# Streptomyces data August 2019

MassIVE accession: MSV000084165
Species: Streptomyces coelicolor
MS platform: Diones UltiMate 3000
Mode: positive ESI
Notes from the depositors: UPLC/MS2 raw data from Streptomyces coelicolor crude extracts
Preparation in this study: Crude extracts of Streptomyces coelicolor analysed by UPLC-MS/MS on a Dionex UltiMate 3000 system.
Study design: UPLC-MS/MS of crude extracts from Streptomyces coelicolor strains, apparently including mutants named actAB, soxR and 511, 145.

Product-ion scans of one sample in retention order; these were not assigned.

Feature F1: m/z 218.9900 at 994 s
peak_list = [(172.9524,1000),(190.9641,781),(154.9424,254),(136.9312,79),(106.1075,71),(103.9057,67),(126.8361,64),(216.8806,63),(84.0589,53),(53.9561,53)]

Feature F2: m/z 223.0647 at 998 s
peak_list = [(223.0636,1000),(149.0233,971),(199.9964,306),(177.0548,293)]

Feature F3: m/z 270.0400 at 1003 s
peak_list = [(247.0263,1000),(229.0151,112),(265.0370,107),(211.0060,23)]

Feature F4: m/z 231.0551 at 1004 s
peak_list = [(231.0536,1000),(213.0441,286),(86.7196,56),(71.6068,54),(71.5546,51),(81.8514,49),(51.6364,47)]

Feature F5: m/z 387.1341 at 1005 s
peak_list = [(231.0539,1000),(249.0647,509),(387.1333,135),(213.0447,90),(156.0177,58),(91.9667,57)]

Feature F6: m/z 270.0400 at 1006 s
peak_list = [(247.0265,1000),(265.0369,113),(229.0156,113),(211.0053,49)]

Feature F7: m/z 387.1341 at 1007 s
peak_list = [(231.0542,1000),(249.0646,625),(387.1345,118),(213.0440,106),(382.3509,78),(210.9477,70),(355.8007,68),(64.9767,68),(130.9092,62),(95.0997,61),(66.9816,56),(67.9187,55)]

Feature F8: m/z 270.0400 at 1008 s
peak_list = [(247.0264,1000),(229.0151,115),(265.0373,107),(211.0060,60)]

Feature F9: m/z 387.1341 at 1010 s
peak_list = [(231.0542,1000),(249.0644,661),(213.0443,136),(195.0806,79),(53.9005,46)]

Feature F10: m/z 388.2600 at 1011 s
peak_list = [(89.0605,1000),(133.0862,688),(177.1125,158),(215.9832,40),(288.1831,36),(386.0592,36),(199.8202,33),(51.0488,32)]

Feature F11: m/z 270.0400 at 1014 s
peak_list = [(247.0265,1000),(265.0359,121),(229.0156,112),(211.0054,43)]

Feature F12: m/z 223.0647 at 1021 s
peak_list = [(199.9970,1000),(223.0641,508),(149.0245,349),(216.1318,242),(158.9718,225),(95.1184,201)]

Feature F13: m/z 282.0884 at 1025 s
peak_list = [(264.0764,1000),(162.0549,627),(282.0871,613),(190.0500,405),(206.7696,85),(55.9049,58)]

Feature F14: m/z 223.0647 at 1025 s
peak_list = [(149.0239,1000),(199.9971,716),(223.0648,346),(176.9816,292),(138.0022,189),(62.0689,189),(69.0260,172),(99.0039,171),(57.0711,152),(76.0164,150)]

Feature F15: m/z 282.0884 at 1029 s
peak_list = [(264.0767,1000),(162.0551,505),(282.0868,377),(190.0505,249),(144.0469,44),(200.0988,42),(217.0708,39),(202.1266,37),(242.2682,36),(101.0393,35)]

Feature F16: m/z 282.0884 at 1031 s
peak_list = [(264.0765,1000),(162.0549,540),(282.0875,427),(190.0497,344),(264.1026,55),(201.1200,38),(80.0375,36),(216.8148,35),(52.9474,28)]

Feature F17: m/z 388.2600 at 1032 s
peak_list = [(89.0605,1000),(133.0860,755),(177.1123,166),(255.0482,30),(87.0447,29),(57.0549,20)]

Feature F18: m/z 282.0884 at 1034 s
peak_list = [(264.0769,1000),(162.0550,664),(282.0871,517),(190.0500,363),(270.2250,36),(151.1934,29)]

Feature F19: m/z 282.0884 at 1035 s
peak_list = [(264.0767,1000),(162.0552,698),(282.0871,517),(190.0500,331),(52.9575,22)]

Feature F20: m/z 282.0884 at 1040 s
peak_list = [(264.0769,1000),(162.0551,633),(282.0872,453),(190.0498,337),(275.9484,27)]

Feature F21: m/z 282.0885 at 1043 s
peak_list = [(264.0768,1000),(162.0550,610),(282.0876,457),(190.0501,332)]

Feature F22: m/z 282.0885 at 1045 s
peak_list = [(264.0769,1000),(162.0550,564),(282.0874,467),(190.0503,387),(63.9196,25)]

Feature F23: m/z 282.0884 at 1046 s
peak_list = [(264.0769,1000),(162.0550,646),(282.0873,425),(190.0501,299),(181.9478,30),(77.9527,21)]

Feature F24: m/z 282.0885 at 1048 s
peak_list = [(264.0767,1000),(162.0551,681),(282.0871,535),(190.0498,383),(266.0521,32)]

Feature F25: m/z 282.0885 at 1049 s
peak_list = [(264.0766,1000),(162.0550,700),(282.0876,560),(190.0498,393),(264.0502,49),(72.9955,31)]

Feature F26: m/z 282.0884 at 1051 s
peak_list = [(264.0767,1000),(162.0551,699),(282.0872,523),(190.0496,369),(143.8672,44),(101.0930,39),(66.0550,38)]

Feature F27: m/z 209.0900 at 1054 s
peak_list = [(167.0816,1000),(135.0555,411),(177.0659,140),(68.0504,109)]

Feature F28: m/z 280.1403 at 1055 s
peak_list = [(203.0915,1000),(83.0499,479),(245.1021,240),(113.0606,110)]

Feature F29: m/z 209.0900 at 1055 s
peak_list = [(167.0816,1000),(135.0554,486),(177.0661,156),(68.0504,105)]

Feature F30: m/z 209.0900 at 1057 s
peak_list = [(167.0816,1000),(135.0555,535),(68.0505,128),(177.0662,121),(92.0505,25)]
